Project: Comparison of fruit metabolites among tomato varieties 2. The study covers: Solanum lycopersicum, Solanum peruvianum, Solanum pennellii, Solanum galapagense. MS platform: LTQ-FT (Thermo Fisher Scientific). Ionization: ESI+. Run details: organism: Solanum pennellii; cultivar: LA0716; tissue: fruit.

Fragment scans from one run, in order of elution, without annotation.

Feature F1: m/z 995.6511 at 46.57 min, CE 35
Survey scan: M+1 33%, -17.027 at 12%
s, above 30% of base peak: 533.759 / 687.379 / 699.097 / 763.561 / 801.950 / 830.068 / 833.041 / 867.305 / 895.758 / 908.494 / 917.636 / 967.710 / 977.196
m, 5-30%: 639.433

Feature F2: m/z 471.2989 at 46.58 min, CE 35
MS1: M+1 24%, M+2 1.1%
s, above 30% of base peak: 197.023 / 299.166 / 369.255 / 383.143
m, 5-30%: 155.173 / 211.101 / 215.138 / 281.055 / 351.065
w, below 5%: 285.074 / 350.434 / 365.088

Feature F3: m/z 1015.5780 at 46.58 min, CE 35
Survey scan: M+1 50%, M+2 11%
s, above 30% of base peak: 496.447 / 497.453
m, 5-30%: 403.480 / 419.461 / 484.556 / 703.114 / 758.567 / 773.284 / 815.124 / 931.363 / 968.771 / 969.389

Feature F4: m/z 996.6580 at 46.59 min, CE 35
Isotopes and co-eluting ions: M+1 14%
s, above 30% of base peak: 875.267 / 979.043
m, 5-30%: 477.301 / 507.718 / 609.130 / 611.016 / 636.968 / 696.289 / 752.184 / 803.205 / 832.724 / 924.094 / 926.491 / 960.685

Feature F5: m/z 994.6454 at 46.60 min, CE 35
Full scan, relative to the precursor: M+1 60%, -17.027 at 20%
s, above 30% of base peak: 349.274 / 711.999 / 765.500 / 906.631
m, 5-30%: 289.217 / 600.694 / 820.803 / 892.734

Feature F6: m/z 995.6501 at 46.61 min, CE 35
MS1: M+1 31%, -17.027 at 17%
s, above 30% of base peak: 915.637
m, 5-30%: 506.450 / 711.370

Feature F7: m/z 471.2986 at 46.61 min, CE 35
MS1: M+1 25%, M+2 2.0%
s, above 30% of base peak: 196.973 / 299.130 / 369.175 / 383.157
m, 5-30%: 211.179 / 215.082 / 281.040 / 285.169 / 350.832

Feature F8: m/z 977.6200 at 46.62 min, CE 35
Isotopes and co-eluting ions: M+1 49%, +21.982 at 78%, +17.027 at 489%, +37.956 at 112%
s, above 30% of base peak: 521.474 / 603.166 / 653.694 / 658.312 / 665.462 / 731.693 / 804.897 / 916.352 / 924.582 / 932.842
m, 5-30%: 714.804 / 734.477 / 735.514 / 875.417

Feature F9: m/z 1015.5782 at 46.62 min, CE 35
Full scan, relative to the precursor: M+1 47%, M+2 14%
s, above 30% of base peak: 496.496
m, 5-30%: 419.207 / 420.338 / 520.765
w, below 5%: 437.511 / 497.191 / 634.426 / 915.386

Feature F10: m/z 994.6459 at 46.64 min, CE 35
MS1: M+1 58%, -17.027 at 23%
s, above 30% of base peak: 592.441 / 863.251 / 864.562 / 880.706 / 928.559 / 966.337

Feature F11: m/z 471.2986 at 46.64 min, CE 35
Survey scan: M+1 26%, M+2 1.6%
s, above 30% of base peak: 196.983 / 299.197 / 369.171 / 383.180
m, 5-30%: 155.004 / 211.051 / 215.231 / 280.993 / 350.703
w, below 5%: 137.118 / 263.255 / 285.274 / 365.018

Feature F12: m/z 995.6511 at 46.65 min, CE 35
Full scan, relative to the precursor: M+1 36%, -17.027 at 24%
s, above 30% of base peak: 551.302 / 615.427 / 897.791 / 977.147
m, 5-30%: 597.171 / 711.310 / 735.198

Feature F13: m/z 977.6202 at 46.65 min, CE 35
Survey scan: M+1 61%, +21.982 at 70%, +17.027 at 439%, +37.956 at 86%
s, above 30% of base peak: 421.131 / 602.568 / 603.318 / 651.646 / 720.469 / 757.885 / 770.625 / 893.482 / 960.570
m, 5-30%: 657.642 / 658.692

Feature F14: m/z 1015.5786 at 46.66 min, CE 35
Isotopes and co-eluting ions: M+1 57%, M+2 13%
s, above 30% of base peak: 496.489
m, 5-30%: 419.378 / 497.165 / 789.334
w, below 5%: 816.281 / 886.336

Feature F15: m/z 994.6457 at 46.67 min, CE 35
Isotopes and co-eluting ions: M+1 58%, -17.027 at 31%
s, above 30% of base peak: 411.278 / 551.392 / 711.628 / 863.370 / 908.623 / 936.656
m, 5-30%: 906.580

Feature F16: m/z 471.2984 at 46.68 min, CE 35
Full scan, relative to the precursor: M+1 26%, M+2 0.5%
s, above 30% of base peak: 197.056 / 299.146 / 369.156 / 383.209
m, 5-30%: 210.861 / 215.122 / 281.017 / 285.191 / 350.970
w, below 5%: 155.146 / 295.072

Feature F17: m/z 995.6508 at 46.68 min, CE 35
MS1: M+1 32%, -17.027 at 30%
s, above 30% of base peak: 551.115 / 815.114 / 977.441
m, 5-30%: 735.584

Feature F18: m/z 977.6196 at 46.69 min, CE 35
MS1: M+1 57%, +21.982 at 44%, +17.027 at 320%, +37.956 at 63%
s, above 30% of base peak: 633.040 / 658.647 / 659.385 / 714.725 / 790.263 / 800.792
m, 5-30%: 403.189 / 480.296 / 547.628 / 562.379 / 601.896 / 676.649 / 682.405 / 764.692

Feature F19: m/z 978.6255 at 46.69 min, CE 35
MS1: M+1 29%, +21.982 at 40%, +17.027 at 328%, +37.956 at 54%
s, above 30% of base peak: 546.572 / 667.585 / 792.096 / 852.444 / 950.459
m, 5-30%: 659.559

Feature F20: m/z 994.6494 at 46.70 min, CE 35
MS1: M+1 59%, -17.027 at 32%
s, above 30% of base peak: 711.812

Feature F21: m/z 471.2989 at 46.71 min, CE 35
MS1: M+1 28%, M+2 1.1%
s, above 30% of base peak: 196.941 / 299.173 / 369.191 / 383.252
m, 5-30%: 155.126 / 211.103 / 215.129 / 281.018 / 285.154 / 350.793
w, below 5%: 229.098 / 351.402 / 364.884

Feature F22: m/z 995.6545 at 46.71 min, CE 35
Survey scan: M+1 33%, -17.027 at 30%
s, above 30% of base peak: 351.217 / 593.488 / 711.395 / 811.105

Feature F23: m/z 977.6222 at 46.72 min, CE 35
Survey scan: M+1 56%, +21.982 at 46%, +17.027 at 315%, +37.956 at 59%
s, above 30% of base peak: 479.553 / 603.308 / 658.509 / 659.763 / 721.311 / 906.875

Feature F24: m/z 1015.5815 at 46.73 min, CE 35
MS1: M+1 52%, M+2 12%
s, above 30% of base peak: 496.285
m, 5-30%: 338.828 / 419.361 / 496.891 / 513.240 / 567.107 / 661.132 / 665.375 / 806.365 / 1000.368
w, below 5%: 333.394 / 497.681 / 917.505 / 997.978

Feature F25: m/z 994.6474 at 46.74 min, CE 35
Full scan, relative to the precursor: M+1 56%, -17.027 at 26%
s, above 30% of base peak: 486.526 / 506.278 / 508.338 / 822.594 / 896.983

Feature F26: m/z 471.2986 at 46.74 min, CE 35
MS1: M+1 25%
s, above 30% of base peak: 196.992 / 299.225 / 369.124 / 383.207
m, 5-30%: 155.085 / 210.919 / 215.106 / 281.012 / 285.246 / 350.895

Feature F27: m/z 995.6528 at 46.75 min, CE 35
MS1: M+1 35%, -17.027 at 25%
s, above 30% of base peak: 507.864 / 949.286 / 967.481
m, 5-30%: 687.435 / 815.872

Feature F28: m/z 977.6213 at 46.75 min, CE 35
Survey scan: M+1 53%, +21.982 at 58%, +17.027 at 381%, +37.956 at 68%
s, above 30% of base peak: 498.417 / 602.394 / 657.310 / 658.610 / 659.662 / 714.337 / 836.384
m, 5-30%: 717.473 / 790.965

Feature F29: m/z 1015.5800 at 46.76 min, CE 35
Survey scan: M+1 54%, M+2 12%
s, above 30% of base peak: 496.428
m, 5-30%: 419.268 / 757.561 / 789.401 / 979.474
w, below 5%: 321.761 / 404.328 / 497.213 / 557.505 / 558.426 / 805.549 / 837.302 / 998.298

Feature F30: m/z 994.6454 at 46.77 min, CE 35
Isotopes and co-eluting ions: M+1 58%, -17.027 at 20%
s, above 30% of base peak: 353.196 / 437.048 / 687.325 / 749.783 / 808.621 / 819.317 / 877.830 / 966.187
m, 5-30%: 506.710 / 976.097

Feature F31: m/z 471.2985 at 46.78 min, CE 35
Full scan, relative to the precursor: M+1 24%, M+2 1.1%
s, above 30% of base peak: 196.970 / 299.137 / 369.176 / 383.237
m, 5-30%: 155.165 / 211.035 / 215.184 / 281.303 / 285.291 / 351.054

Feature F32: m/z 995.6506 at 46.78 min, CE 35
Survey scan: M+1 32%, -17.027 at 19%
s, above 30% of base peak: 349.424 / 375.099 / 520.288 / 815.468 / 824.500 / 833.101 / 864.232 / 881.297 / 937.633
m, 5-30%: 507.304

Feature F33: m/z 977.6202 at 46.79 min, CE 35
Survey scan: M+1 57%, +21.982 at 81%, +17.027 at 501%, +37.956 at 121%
s, above 30% of base peak: 290.820 / 419.368 / 603.153 / 657.561 / 676.543 / 785.108 / 808.339 / 847.511 / 850.105 / 860.210
m, 5-30%: 699.532 / 713.211 / 722.301 / 949.696

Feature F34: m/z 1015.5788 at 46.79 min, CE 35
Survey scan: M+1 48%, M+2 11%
s, above 30% of base peak: 496.660
m, 5-30%: 343.288 / 479.587 / 497.401 / 553.662 / 577.624 / 693.295 / 752.957 / 803.102 / 862.738 / 904.756 / 929.596 / 942.942 / 954.449

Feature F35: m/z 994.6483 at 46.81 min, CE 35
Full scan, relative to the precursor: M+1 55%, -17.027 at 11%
s, above 30% of base peak: 370.290 / 594.377 / 715.343 / 752.708 / 779.661 / 819.507 / 863.232 / 932.325
m, 5-30%: 353.407 / 491.355 / 638.376 / 716.428 / 788.196 / 839.283

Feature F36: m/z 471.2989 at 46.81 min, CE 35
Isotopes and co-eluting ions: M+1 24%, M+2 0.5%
s, above 30% of base peak: 197.064 / 299.165 / 369.140 / 383.204
m, 5-30%: 155.162 / 211.091 / 215.136 / 280.943 / 350.891
w, below 5%: 285.017 / 350.270

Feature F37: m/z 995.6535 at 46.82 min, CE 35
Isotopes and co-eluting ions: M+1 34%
s, above 30% of base peak: 463.422 / 506.486 / 555.039 / 711.524 / 785.088 / 949.486 / 978.927
m, 5-30%: 811.250 / 980.019

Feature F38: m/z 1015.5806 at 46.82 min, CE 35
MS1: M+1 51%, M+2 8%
s, above 30% of base peak: 496.398 / 527.763
m, 5-30%: 419.096 / 465.330 / 501.856 / 509.373 / 540.256 / 583.434 / 691.628 / 747.168 / 825.156 / 883.459 / 971.777 / 996.893

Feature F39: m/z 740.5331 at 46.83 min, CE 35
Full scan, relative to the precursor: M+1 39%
s, above 30% of base peak: 599.377

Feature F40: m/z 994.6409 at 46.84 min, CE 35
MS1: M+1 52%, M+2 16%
s, above 30% of base peak: 670.229 / 819.505 / 858.253 / 863.629 / 966.714 / 976.536
m, 5-30%: 398.312 / 478.436 / 600.450 / 714.385 / 750.090 / 808.628 / 870.704 / 939.569

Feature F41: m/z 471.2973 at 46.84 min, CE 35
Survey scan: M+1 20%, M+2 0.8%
s, above 30% of base peak: 197.015 / 299.047 / 369.200 / 383.202
m, 5-30%: 155.174 / 210.996 / 215.139 / 281.231 / 350.870
w, below 5%: 285.152

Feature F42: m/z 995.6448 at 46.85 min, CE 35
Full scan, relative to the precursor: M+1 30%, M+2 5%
s, above 30% of base peak: 506.971 / 751.585 / 834.574 / 863.658 / 977.094
m, 5-30%: 537.596 / 569.165 / 654.142 / 655.056 / 786.529 / 812.330 / 820.575 / 864.611 / 913.685

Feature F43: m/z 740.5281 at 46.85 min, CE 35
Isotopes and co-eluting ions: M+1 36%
s, above 30% of base peak: 599.430

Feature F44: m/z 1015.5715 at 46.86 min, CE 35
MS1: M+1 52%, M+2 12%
s, above 30% of base peak: 496.469 / 809.434 / 934.017
m, 5-30%: 511.497 / 525.477 / 526.590 / 659.276 / 762.711 / 813.530 / 823.282 / 904.565 / 940.249 / 979.782 / 996.661

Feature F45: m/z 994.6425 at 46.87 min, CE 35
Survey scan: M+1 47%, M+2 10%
s, above 30% of base peak: 863.445
m, 5-30%: 524.786 / 640.612 / 682.672 / 708.043 / 768.335 / 785.661 / 786.519 / 819.314 / 832.390 / 837.506 / 864.398 / 869.299 / 882.280

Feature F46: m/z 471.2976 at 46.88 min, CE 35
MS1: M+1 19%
s, above 30% of base peak: 197.038 / 299.078 / 369.100 / 383.177
m, 5-30%: 155.157 / 211.067 / 215.055 / 281.235 / 351.008

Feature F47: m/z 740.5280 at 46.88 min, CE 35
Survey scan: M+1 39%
s, above 30% of base peak: 599.432

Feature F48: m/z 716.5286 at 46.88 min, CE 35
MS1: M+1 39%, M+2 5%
s, above 30% of base peak: 575.434

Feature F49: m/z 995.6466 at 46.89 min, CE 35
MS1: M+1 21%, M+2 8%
s, above 30% of base peak: 575.575 / 638.224 / 820.629 / 863.740 / 864.532 / 974.203
m, 5-30%: 294.751 / 541.357 / 591.003 / 766.541 / 797.003 / 865.792 / 908.321 / 935.716

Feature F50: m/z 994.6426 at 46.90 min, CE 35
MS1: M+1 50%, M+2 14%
s, above 30% of base peak: 863.504
m, 5-30%: 278.164 / 540.284 / 570.658 / 589.446 / 664.300 / 722.532 / 723.378 / 785.383 / 819.680 / 835.212 / 845.404 / 851.775 / 881.921

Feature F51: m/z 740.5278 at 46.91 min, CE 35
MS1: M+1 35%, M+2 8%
s, above 30% of base peak: 599.409

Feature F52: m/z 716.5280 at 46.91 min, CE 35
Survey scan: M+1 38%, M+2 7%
s, above 30% of base peak: 575.438

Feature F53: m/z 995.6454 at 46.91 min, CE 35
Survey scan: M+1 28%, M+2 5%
s, above 30% of base peak: 334.353 / 506.668 / 655.496 / 751.434 / 805.618 / 833.670 / 836.208 / 864.447 / 939.854 / 963.425 / 966.488
m, 5-30%: 590.465 / 763.766 / 863.686

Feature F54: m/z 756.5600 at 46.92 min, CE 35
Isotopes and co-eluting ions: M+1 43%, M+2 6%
s, above 30% of base peak: 496.450 / 500.305
m, 5-30%: 313.691 / 478.153 / 571.479 / 573.144 / 573.785 / 600.152 / 625.597 / 638.735 / 670.397 / 695.241 / 707.570 / 720.538

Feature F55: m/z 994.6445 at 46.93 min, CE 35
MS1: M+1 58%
s, above 30% of base peak: 488.913 / 643.260 / 682.555 / 714.333 / 767.462 / 785.295 / 819.650 / 831.572 / 863.449 / 864.550 / 899.978 / 976.551
m, 5-30%: 685.586 / 892.531

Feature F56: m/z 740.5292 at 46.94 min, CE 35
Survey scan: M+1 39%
s, above 30% of base peak: 599.476

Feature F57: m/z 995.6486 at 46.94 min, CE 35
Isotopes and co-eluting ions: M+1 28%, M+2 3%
s, above 30% of base peak: 577.323 / 602.772 / 616.355 / 682.765 / 694.610 / 785.255 / 808.428 / 849.256 / 864.757 / 871.623 / 898.820 / 909.954 / 977.417
m, 5-30%: 333.111

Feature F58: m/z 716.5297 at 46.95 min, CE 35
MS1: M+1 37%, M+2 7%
s, above 30% of base peak: 575.412

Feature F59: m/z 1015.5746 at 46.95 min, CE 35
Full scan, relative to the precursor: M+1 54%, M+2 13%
s, above 30% of base peak: 496.356 / 497.370 / 856.567
m, 5-30%: 452.233 / 680.333 / 683.763 / 753.714 / 767.964 / 783.008 / 833.525 / 895.390 / 955.317 / 996.658 / 997.562

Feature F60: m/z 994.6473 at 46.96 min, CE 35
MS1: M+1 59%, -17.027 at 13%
s, above 30% of base peak: 319.283 / 523.887 / 669.265 / 681.374 / 716.225 / 803.644 / 829.732 / 830.425 / 845.721 / 863.250 / 881.494 / 906.669 / 947.543
m, 5-30%: 523.267

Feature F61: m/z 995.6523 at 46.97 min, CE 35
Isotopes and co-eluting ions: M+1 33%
s, above 30% of base peak: 491.667 / 711.450 / 717.453 / 753.542 / 769.510 / 808.052 / 815.400 / 853.275 / 864.140 / 924.675 / 977.589
m, 5-30%: 304.245 / 507.074 / 822.170

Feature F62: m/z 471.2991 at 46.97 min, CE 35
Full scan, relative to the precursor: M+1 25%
s, above 30% of base peak: 197.073 / 299.131 / 369.149 / 383.121
m, 5-30%: 155.055 / 210.983 / 215.134 / 281.060 / 285.169 / 350.940
w, below 5%: 263.210 / 317.036 / 453.364 / 461.817

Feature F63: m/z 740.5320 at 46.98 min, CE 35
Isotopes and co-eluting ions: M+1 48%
s, above 30% of base peak: 599.414

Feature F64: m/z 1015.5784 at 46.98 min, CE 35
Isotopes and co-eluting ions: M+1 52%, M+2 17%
s, above 30% of base peak: 419.046 / 496.281 / 497.433 / 758.134 / 888.262
m, 5-30%: 567.263 / 615.709 / 701.688 / 789.375 / 944.749

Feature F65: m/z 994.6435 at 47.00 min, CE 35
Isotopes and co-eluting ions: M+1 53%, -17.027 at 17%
s, above 30% of base peak: 750.117 / 837.309 / 863.438 / 907.775 / 966.370
m, 5-30%: 609.233 / 737.359

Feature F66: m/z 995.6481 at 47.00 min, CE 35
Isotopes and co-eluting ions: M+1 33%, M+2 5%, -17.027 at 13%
s, above 30% of base peak: 551.480 / 769.730 / 833.235 / 907.537 / 977.041
m, 5-30%: 831.811 / 978.591

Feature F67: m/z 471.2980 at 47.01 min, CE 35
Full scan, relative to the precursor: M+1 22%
s, above 30% of base peak: 197.073 / 299.162 / 369.232 / 383.198
m, 5-30%: 155.169 / 211.079 / 281.022 / 285.282
w, below 5%: 215.038 / 452.691

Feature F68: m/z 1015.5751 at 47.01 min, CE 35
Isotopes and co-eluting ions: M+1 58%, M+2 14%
s, above 30% of base peak: 496.412
m, 5-30%: 449.490 / 683.624 / 753.877 / 953.502 / 971.904 / 997.064
w, below 5%: 420.331

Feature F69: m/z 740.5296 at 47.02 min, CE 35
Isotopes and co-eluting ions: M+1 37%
s, above 30% of base peak: 599.397

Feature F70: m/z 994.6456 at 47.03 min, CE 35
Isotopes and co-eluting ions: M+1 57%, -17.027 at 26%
s, above 30% of base peak: 863.313
m, 5-30%: 610.365 / 966.867

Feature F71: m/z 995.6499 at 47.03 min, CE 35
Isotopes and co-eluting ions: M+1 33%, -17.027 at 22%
s, above 30% of base peak: 379.257 / 471.043 / 491.290 / 637.886 / 684.795 / 767.318 / 808.297 / 851.431 / 865.876 / 924.271 / 950.649

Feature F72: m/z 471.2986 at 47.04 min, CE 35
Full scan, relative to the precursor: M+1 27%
s, above 30% of base peak: 299.162 / 369.118 / 383.226
m, 5-30%: 155.174 / 197.050 / 211.059 / 280.998 / 285.230
w, below 5%: 215.136 / 280.199 / 350.737

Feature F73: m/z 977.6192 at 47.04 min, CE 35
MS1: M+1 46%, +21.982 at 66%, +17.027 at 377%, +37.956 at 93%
s, above 30% of base peak: 658.648 / 715.110
m, 5-30%: 277.058 / 421.374 / 497.506 / 602.360 / 617.092 / 640.316 / 657.577 / 675.296 / 713.398 / 790.313 / 941.832 / 959.736

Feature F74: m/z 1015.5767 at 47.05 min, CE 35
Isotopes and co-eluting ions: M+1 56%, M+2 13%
s, above 30% of base peak: 496.395
m, 5-30%: 419.252 / 437.376 / 574.070 / 758.585 / 785.559 / 971.911
w, below 5%: 417.756 / 590.769 / 706.217 / 814.246 / 959.999

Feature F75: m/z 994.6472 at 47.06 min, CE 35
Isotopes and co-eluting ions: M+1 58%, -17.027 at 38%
s, above 30% of base peak: 686.201 / 841.041 / 976.391
m, 5-30%: 507.412 / 651.548

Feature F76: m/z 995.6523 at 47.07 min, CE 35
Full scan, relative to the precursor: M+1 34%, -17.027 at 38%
s, above 30% of base peak: 809.549 / 823.441 / 864.530 / 972.714

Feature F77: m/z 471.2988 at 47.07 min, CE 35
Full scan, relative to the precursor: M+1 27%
s, above 30% of base peak: 197.074 / 299.113 / 369.174 / 383.193
m, 5-30%: 155.075 / 211.003 / 281.265 / 285.261
w, below 5%: 215.112 / 350.832 / 452.817

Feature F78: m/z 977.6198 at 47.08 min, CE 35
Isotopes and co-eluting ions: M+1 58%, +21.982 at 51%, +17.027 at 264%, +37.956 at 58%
s, above 30% of base peak: 601.987 / 657.682 / 658.618 / 770.394 / 790.206
m, 5-30%: 421.278 / 602.782 / 603.480 / 621.879 / 732.172 / 782.163 / 849.523 / 867.470 / 891.416

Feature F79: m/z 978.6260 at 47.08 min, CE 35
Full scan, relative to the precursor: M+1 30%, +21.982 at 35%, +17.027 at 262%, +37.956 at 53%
s, above 30% of base peak: 601.672 / 658.444 / 715.402 / 736.396 / 816.803 / 917.468 / 960.548 / 961.681
m, 5-30%: 547.424 / 714.415 / 815.593

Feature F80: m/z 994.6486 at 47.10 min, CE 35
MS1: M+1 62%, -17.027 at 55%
s, above 30% of base peak: 434.885 / 712.008 / 774.934 / 826.909 / 857.077 / 863.417
m, 5-30%: 658.770 / 832.563 / 962.153 / 977.769

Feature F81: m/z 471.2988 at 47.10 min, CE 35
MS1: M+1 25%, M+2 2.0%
s, above 30% of base peak: 299.170 / 369.237 / 383.243
m, 5-30%: 155.007 / 196.958 / 211.036 / 281.035
w, below 5%: 215.063 / 229.007 / 285.293 / 452.666

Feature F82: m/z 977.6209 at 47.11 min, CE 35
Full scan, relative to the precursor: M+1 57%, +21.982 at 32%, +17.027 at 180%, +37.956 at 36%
s, above 30% of base peak: 619.666 / 658.492 / 659.425 / 715.005 / 770.608 / 790.475
m, 5-30%: 365.379 / 479.110 / 601.230 / 721.492 / 734.349 / 810.617 / 960.585

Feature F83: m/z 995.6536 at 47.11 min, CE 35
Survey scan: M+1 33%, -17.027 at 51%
s, above 30% of base peak: 435.093 / 767.555 / 802.527

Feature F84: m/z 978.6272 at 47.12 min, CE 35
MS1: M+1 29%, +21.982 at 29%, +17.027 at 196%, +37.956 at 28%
s, above 30% of base peak: 469.519 / 597.589 / 659.586 / 676.463 / 866.722 / 893.209 / 916.504
m, 5-30%: 654.310 / 658.389 / 816.937

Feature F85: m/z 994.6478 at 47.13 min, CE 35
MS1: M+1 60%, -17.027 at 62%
s, above 30% of base peak: 297.228 / 583.641 / 765.208
m, 5-30%: 863.027

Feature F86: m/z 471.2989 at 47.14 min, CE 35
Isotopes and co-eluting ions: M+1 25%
s, above 30% of base peak: 299.194 / 369.208 / 383.148
m, 5-30%: 155.041 / 196.947 / 211.026 / 215.052 / 281.053 / 285.142
w, below 5%: 350.937 / 452.912

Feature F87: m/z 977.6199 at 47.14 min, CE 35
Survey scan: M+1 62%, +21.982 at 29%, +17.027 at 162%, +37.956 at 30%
s, above 30% of base peak: 496.896 / 604.740 / 620.280 / 658.579
m, 5-30%: 310.339 / 469.382 / 498.313 / 602.423 / 714.285 / 714.905 / 734.517 / 845.261 / 876.589 / 959.023

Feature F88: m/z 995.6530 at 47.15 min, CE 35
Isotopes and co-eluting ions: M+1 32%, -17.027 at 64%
s, above 30% of base peak: 550.794 / 645.316 / 738.896 / 864.182 / 977.021

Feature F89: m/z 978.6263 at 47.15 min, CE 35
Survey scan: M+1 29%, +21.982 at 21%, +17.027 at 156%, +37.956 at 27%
s, above 30% of base peak: 659.431 / 735.676
m, 5-30%: 658.419 / 715.499

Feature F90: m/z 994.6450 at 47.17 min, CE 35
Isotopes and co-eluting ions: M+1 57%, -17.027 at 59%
s, above 30% of base peak: 513.114 / 562.487 / 638.809 / 744.990 / 863.561 / 966.390
m, 5-30%: 832.619 / 933.773

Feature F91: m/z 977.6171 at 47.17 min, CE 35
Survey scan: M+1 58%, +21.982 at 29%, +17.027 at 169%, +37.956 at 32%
s, above 30% of base peak: 603.600 / 658.630 / 659.527 / 675.758 / 908.878 / 933.737
m, 5-30%: 622.535 / 640.270 / 661.050 / 709.695 / 714.560 / 931.544 / 959.658
